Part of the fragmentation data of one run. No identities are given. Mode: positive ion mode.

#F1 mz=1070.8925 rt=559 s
m/z: 1070.8964 Int.: 762 | m/z: 680.6158 Int.: 1000 | m/z: 678.4707 Int.: 14 | m/z: 663.4589 Int.: 27 | m/z: 414.2688 Int.: 16 | m/z: 413.2652 Int.: 834

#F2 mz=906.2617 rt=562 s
m/z: 906.2581 Int.: 1000 | m/z: 889.2343 Int.: 12 | m/z: 651.1459 Int.: 6 | m/z: 503.1068 Int.: 17 | m/z: 489.0569 Int.: 6 | m/z: 429.0888 Int.: 159 | m/z: 415.0356 Int.: 10 | m/z: 355.0705 Int.: 104 | m/z: 341.0181 Int.: 43 | m/z: 295.1028 Int.: 11 | m/z: 281.0510 Int.: 34 | m/z: 266.9985 Int.: 8 | m/z: 221.0843 Int.: 28 | m/z: 207.0327 Int.: 9

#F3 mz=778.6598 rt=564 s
m/z: 778.6576 Int.: 677 | m/z: 761.6332 Int.: 95 | m/z: 760.6453 Int.: 25 | m/z: 743.6143 Int.: 1000 | m/z: 731.5779 Int.: 17 | m/z: 725.6055 Int.: 97 | m/z: 713.5824 Int.: 18 | m/z: 489.3250 Int.: 26 | m/z: 473.3284 Int.: 242 | m/z: 461.2924 Int.: 57 | m/z: 237.0428 Int.: 29 | m/z: 221.0460 Int.: 155 | m/z: 209.0102 Int.: 18 | m/z: 193.0150 Int.: 33

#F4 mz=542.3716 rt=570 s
m/z: 542.3708 Int.: 1000 | m/z: 525.4734 Int.: 35 | m/z: 525.4091 Int.: 30 | m/z: 525.3414 Int.: 141 | m/z: 507.3334 Int.: 785 | m/z: 495.3040 Int.: 116 | m/z: 482.1977 Int.: 21 | m/z: 477.2923 Int.: 83 | m/z: 301.1353 Int.: 23 | m/z: 253.0353 Int.: 100 | m/z: 235.0259 Int.: 103 | m/z: 225.0065 Int.: 278 | m/z: 222.9915 Int.: 30 | m/z: 196.9743 Int.: 48

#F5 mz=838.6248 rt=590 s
m/z: 838.6248 Int.: 1000 | m/z: 821.5941 Int.: 23 | m/z: 803.5880 Int.: 30 | m/z: 791.5507 Int.: 187 | m/z: 778.5648 Int.: 6 | m/z: 773.5399 Int.: 258 | m/z: 761.5023 Int.: 344 | m/z: 614.8944 Int.: 9 | m/z: 613.8906 Int.: 14 | m/z: 549.2890 Int.: 7 | m/z: 534.7562 Int.: 11 | m/z: 533.7514 Int.: 29 | m/z: 521.2607 Int.: 31 | m/z: 268.9767 Int.: 5

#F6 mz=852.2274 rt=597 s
m/z: 852.2249 Int.: 1000 | m/z: 835.6750 Int.: 20 | m/z: 817.6582 Int.: 200 | m/z: 816.6757 Int.: 24 | m/z: 801.6252 Int.: 80 | m/z: 787.6102 Int.: 32 | m/z: 613.8895 Int.: 35 | m/z: 612.8880 Int.: 123 | m/z: 611.8793 Int.: 191 | m/z: 549.7803 Int.: 123 | m/z: 548.7736 Int.: 241 | m/z: 548.3491 Int.: 22 | m/z: 547.7667 Int.: 234 | m/z: 546.7623 Int.: 25

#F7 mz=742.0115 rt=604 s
m/z: 742.0063 Int.: 1000 | m/z: 707.5225 Int.: 7 | m/z: 707.4965 Int.: 8 | m/z: 682.2032 Int.: 10 | m/z: 681.9641 Int.: 6 | m/z: 681.8982 Int.: 6 | m/z: 681.7903 Int.: 8 | m/z: 659.9280 Int.: 99 | m/z: 622.1899 Int.: 7 | m/z: 577.8527 Int.: 262 | m/z: 576.8333 Int.: 6 | m/z: 524.4822 Int.: 10 | m/z: 495.4375 Int.: 7 | m/z: 468.4093 Int.: 8

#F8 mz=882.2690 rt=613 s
m/z: 882.2653 Int.: 1000 | m/z: 613.8986 Int.: 18 | m/z: 612.8835 Int.: 37 | m/z: 611.8773 Int.: 50 | m/z: 610.8716 Int.: 96 | m/z: 609.8644 Int.: 90 | m/z: 608.8703 Int.: 8 | m/z: 581.8351 Int.: 32 | m/z: 580.8269 Int.: 67 | m/z: 579.8223 Int.: 126 | m/z: 578.8169 Int.: 164 | m/z: 577.8114 Int.: 136 | m/z: 576.8077 Int.: 7

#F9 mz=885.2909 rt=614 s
m/z: 885.2865 Int.: 1000 | m/z: 614.8951 Int.: 9 | m/z: 613.8892 Int.: 77 | m/z: 612.8830 Int.: 156 | m/z: 611.8804 Int.: 12 | m/z: 582.8353 Int.: 15 | m/z: 581.8329 Int.: 165 | m/z: 580.8267 Int.: 303 | m/z: 579.8218 Int.: 21

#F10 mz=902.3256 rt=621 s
m/z: 902.3219 Int.: 1000 | m/z: 614.8918 Int.: 23 | m/z: 613.8897 Int.: 257 | m/z: 612.8822 Int.: 17 | m/z: 598.8635 Int.: 40 | m/z: 597.8614 Int.: 500 | m/z: 596.8561 Int.: 36

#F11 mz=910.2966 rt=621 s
m/z: 910.2954 Int.: 1000 | m/z: 863.5941 Int.: 27 | m/z: 847.5651 Int.: 28 | m/z: 831.5354 Int.: 28 | m/z: 831.5049 Int.: 17 | m/z: 817.5157 Int.: 56 | m/z: 611.8761 Int.: 35 | m/z: 610.8761 Int.: 79 | m/z: 609.8677 Int.: 109 | m/z: 608.8591 Int.: 76 | m/z: 607.8500 Int.: 113 | m/z: 606.8445 Int.: 138 | m/z: 605.8383 Int.: 114 | m/z: 593.2601 Int.: 32

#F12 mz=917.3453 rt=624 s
m/z: 917.3435 Int.: 1000 | m/z: 914.4117 Int.: 31 | m/z: 615.8965 Int.: 11 | m/z: 614.8959 Int.: 158 | m/z: 613.8900 Int.: 650 | m/z: 612.8835 Int.: 832 | m/z: 611.8791 Int.: 216 | m/z: 610.9272 Int.: 15 | m/z: 610.8782 Int.: 10

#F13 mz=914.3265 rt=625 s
m/z: 914.3250 Int.: 1000 | m/z: 911.4075 Int.: 15 | m/z: 614.8932 Int.: 23 | m/z: 613.8914 Int.: 157 | m/z: 612.8846 Int.: 340 | m/z: 611.8777 Int.: 497 | m/z: 610.8719 Int.: 591 | m/z: 609.8654 Int.: 543 | m/z: 608.8599 Int.: 75

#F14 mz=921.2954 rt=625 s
m/z: 921.3031 Int.: 1000 | m/z: 918.3588 Int.: 8 | m/z: 633.8610 Int.: 8 | m/z: 632.8519 Int.: 10 | m/z: 617.9025 Int.: 7 | m/z: 616.9008 Int.: 173 | m/z: 615.8981 Int.: 191 | m/z: 614.8947 Int.: 123 | m/z: 613.8901 Int.: 39 | m/z: 612.8843 Int.: 8 | m/z: 611.8793 Int.: 7

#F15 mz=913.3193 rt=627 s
m/z: 913.3185 Int.: 1000 | m/z: 910.4013 Int.: 6 | m/z: 614.8917 Int.: 10 | m/z: 613.8906 Int.: 56 | m/z: 612.8835 Int.: 137 | m/z: 611.8792 Int.: 214 | m/z: 610.8725 Int.: 306 | m/z: 609.8663 Int.: 363 | m/z: 608.8586 Int.: 313 | m/z: 607.8516 Int.: 32

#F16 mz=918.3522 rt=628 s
m/z: 918.3475 Int.: 1000 | m/z: 915.4178 Int.: 22 | m/z: 615.8957 Int.: 23 | m/z: 614.8972 Int.: 275 | m/z: 613.8892 Int.: 835 | m/z: 612.8843 Int.: 264 | m/z: 611.8883 Int.: 33

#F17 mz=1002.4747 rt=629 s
m/z: 943.8317 Int.: 21 | m/z: 921.6434 Int.: 69 | m/z: 921.3297 Int.: 21 | m/z: 921.2900 Int.: 32 | m/z: 921.2771 Int.: 35 | m/z: 920.2872 Int.: 1000 | m/z: 917.2755 Int.: 166 | m/z: 917.2487 Int.: 39 | m/z: 613.9104 Int.: 79 | m/z: 612.8849 Int.: 23 | m/z: 104.0735 Int.: 25 | m/z: 103.0870 Int.: 41 | m/z: 102.1282 Int.: 516 | m/z: 101.1120 Int.: 27

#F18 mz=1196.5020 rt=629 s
m/z: 1196.5079 Int.: 11 | m/z: 1178.5939 Int.: 13 | m/z: 919.3140 Int.: 17 | m/z: 919.2849 Int.: 31 | m/z: 918.2813 Int.: 1000 | m/z: 917.3566 Int.: 16 | m/z: 917.3195 Int.: 14 | m/z: 917.2741 Int.: 87 | m/z: 613.8906 Int.: 110 | m/z: 301.1413 Int.: 17 | m/z: 279.1577 Int.: 20

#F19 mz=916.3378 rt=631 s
m/z: 916.3395 Int.: 1000 | m/z: 913.4081 Int.: 5 | m/z: 614.8951 Int.: 18 | m/z: 613.8907 Int.: 159 | m/z: 612.8862 Int.: 383 | m/z: 611.8795 Int.: 416 | m/z: 610.8728 Int.: 42

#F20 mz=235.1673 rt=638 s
m/z: 235.1688 Int.: 1000 | m/z: 218.1060 Int.: 18 | m/z: 217.0355 Int.: 19 | m/z: 179.1065 Int.: 168 | m/z: 166.9537 Int.: 41 | m/z: 161.0553 Int.: 8 | m/z: 158.0107 Int.: 24 | m/z: 133.9687 Int.: 12 | m/z: 132.9644 Int.: 18 | m/z: 123.0440 Int.: 19 | m/z: 115.9629 Int.: 10 | m/z: 98.9770 Int.: 16 | m/z: 97.9912 Int.: 9 | m/z: 57.0723 Int.: 46

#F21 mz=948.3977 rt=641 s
m/z: 948.3935 Int.: 1000 | m/z: 646.9445 Int.: 5 | m/z: 645.9483 Int.: 62 | m/z: 644.9412 Int.: 174 | m/z: 643.9338 Int.: 211 | m/z: 642.9285 Int.: 19 | m/z: 613.8927 Int.: 38 | m/z: 612.8845 Int.: 89 | m/z: 611.8761 Int.: 94 | m/z: 610.8708 Int.: 7

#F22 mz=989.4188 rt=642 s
m/z: 989.4296 Int.: 1000 | m/z: 972.6033 Int.: 20 | m/z: 954.8362 Int.: 11 | m/z: 954.8044 Int.: 14 | m/z: 954.6282 Int.: 34 | m/z: 929.8394 Int.: 18 | m/z: 929.6779 Int.: 11 | m/z: 929.5875 Int.: 14 | m/z: 929.5229 Int.: 14 | m/z: 924.5938 Int.: 11 | m/z: 908.5229 Int.: 73 | m/z: 894.4929 Int.: 19 | m/z: 88.1132 Int.: 13 | m/z: 59.0628 Int.: 26

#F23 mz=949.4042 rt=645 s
m/z: 949.3989 Int.: 1000 | m/z: 931.7272 Int.: 8 | m/z: 889.7996 Int.: 8 | m/z: 889.7328 Int.: 20 | m/z: 889.5927 Int.: 9 | m/z: 785.7549 Int.: 8 | m/z: 646.9477 Int.: 14 | m/z: 645.9512 Int.: 136 | m/z: 644.9370 Int.: 267 | m/z: 643.9335 Int.: 26 | m/z: 614.9010 Int.: 7 | m/z: 613.8882 Int.: 76 | m/z: 612.8873 Int.: 117 | m/z: 611.8662 Int.: 12

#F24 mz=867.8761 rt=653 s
m/z: 865.0480 Int.: 29 | m/z: 582.1173 Int.: 39 | m/z: 580.5363 Int.: 1000 | m/z: 579.5326 Int.: 794 | m/z: 578.6893 Int.: 22 | m/z: 577.6888 Int.: 10 | m/z: 327.2888 Int.: 15 | m/z: 254.2567 Int.: 19 | m/z: 253.2533 Int.: 40

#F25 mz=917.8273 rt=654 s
m/z: 917.8241 Int.: 1000 | m/z: 899.7467 Int.: 15 | m/z: 857.8059 Int.: 86 | m/z: 857.7199 Int.: 36 | m/z: 856.8244 Int.: 10 | m/z: 856.7900 Int.: 10 | m/z: 827.6597 Int.: 35 | m/z: 822.4993 Int.: 11 | m/z: 614.8829 Int.: 18 | m/z: 613.8919 Int.: 185 | m/z: 612.8931 Int.: 17 | m/z: 612.8682 Int.: 11 | m/z: 575.3748 Int.: 11 | m/z: 69.0467 Int.: 116

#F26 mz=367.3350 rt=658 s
m/z: 367.3368 Int.: 203 | m/z: 322.3101 Int.: 20 | m/z: 301.1410 Int.: 12 | m/z: 280.0974 Int.: 11 | m/z: 161.1324 Int.: 12 | m/z: 147.1168 Int.: 11 | m/z: 89.1164 Int.: 343 | m/z: 88.1133 Int.: 1000

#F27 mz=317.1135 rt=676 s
m/z: 317.1162 Int.: 1000 | m/z: 299.2494 Int.: 14 | m/z: 299.1632 Int.: 14 | m/z: 298.9365 Int.: 15 | m/z: 282.2466 Int.: 14 | m/z: 275.9866 Int.: 15 | m/z: 264.2414 Int.: 16 | m/z: 257.9643 Int.: 14 | m/z: 257.2675 Int.: 17 | m/z: 257.0771 Int.: 14 | m/z: 256.9654 Int.: 150 | m/z: 248.9724 Int.: 15 | m/z: 231.9530 Int.: 17 | m/z: 88.1133 Int.: 18

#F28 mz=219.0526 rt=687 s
m/z: 203.1429 Int.: 93 | m/z: 200.9244 Int.: 41 | m/z: 177.9805 Int.: 39 | m/z: 159.0324 Int.: 418 | m/z: 158.9952 Int.: 170 | m/z: 158.0116 Int.: 28 | m/z: 145.1045 Int.: 15 | m/z: 133.1002 Int.: 16 | m/z: 121.1010 Int.: 15 | m/z: 117.9585 Int.: 16 | m/z: 99.9782 Int.: 20 | m/z: 98.9759 Int.: 1000 | m/z: 71.9537 Int.: 16 | m/z: 54.9885 Int.: 56

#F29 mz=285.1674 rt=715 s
m/z: 285.1664 Int.: 1000 | m/z: 244.0011 Int.: 21 | m/z: 229.1052 Int.: 113 | m/z: 226.9948 Int.: 130 | m/z: 225.0591 Int.: 16 | m/z: 201.1204 Int.: 12 | m/z: 183.9545 Int.: 13 | m/z: 181.0133 Int.: 96 | m/z: 173.0433 Int.: 17 | m/z: 165.0040 Int.: 54 | m/z: 164.9457 Int.: 13 | m/z: 155.0317 Int.: 199 | m/z: 142.0854 Int.: 24 | m/z: 88.1165 Int.: 13

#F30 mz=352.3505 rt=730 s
m/z: 279.0921 Int.: 17 | m/z: 149.0223 Int.: 12 | m/z: 88.1130 Int.: 53 | m/z: 86.0980 Int.: 10 | m/z: 74.0982 Int.: 1000

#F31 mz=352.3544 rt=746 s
m/z: 352.3567 Int.: 946 | m/z: 279.0934 Int.: 20 | m/z: 149.0223 Int.: 15 | m/z: 88.1133 Int.: 52 | m/z: 74.0982 Int.: 1000

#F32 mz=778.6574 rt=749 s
m/z: 778.6579 Int.: 999 | m/z: 761.6256 Int.: 131 | m/z: 760.6532 Int.: 25 | m/z: 743.6191 Int.: 1000 | m/z: 725.6038 Int.: 117 | m/z: 713.5718 Int.: 44 | m/z: 491.3433 Int.: 22 | m/z: 489.3260 Int.: 31 | m/z: 473.3288 Int.: 306 | m/z: 461.2919 Int.: 87 | m/z: 237.0417 Int.: 30 | m/z: 221.0484 Int.: 187 | m/z: 209.0106 Int.: 20 | m/z: 193.0157 Int.: 43

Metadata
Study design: Macrophages from wild type and RAGE knockout mice were left untreated or exposed to BSA control, palmitate plus oleate, or conditioned media from adipocytes treated with BSA or palmitate plus oleate. The study examines how fatty acids and genotype affect macrophage lipid levels, with 4 replicates per group.
Sample: method: QTOF positive mode; run type: standard; material: lipid standards
Data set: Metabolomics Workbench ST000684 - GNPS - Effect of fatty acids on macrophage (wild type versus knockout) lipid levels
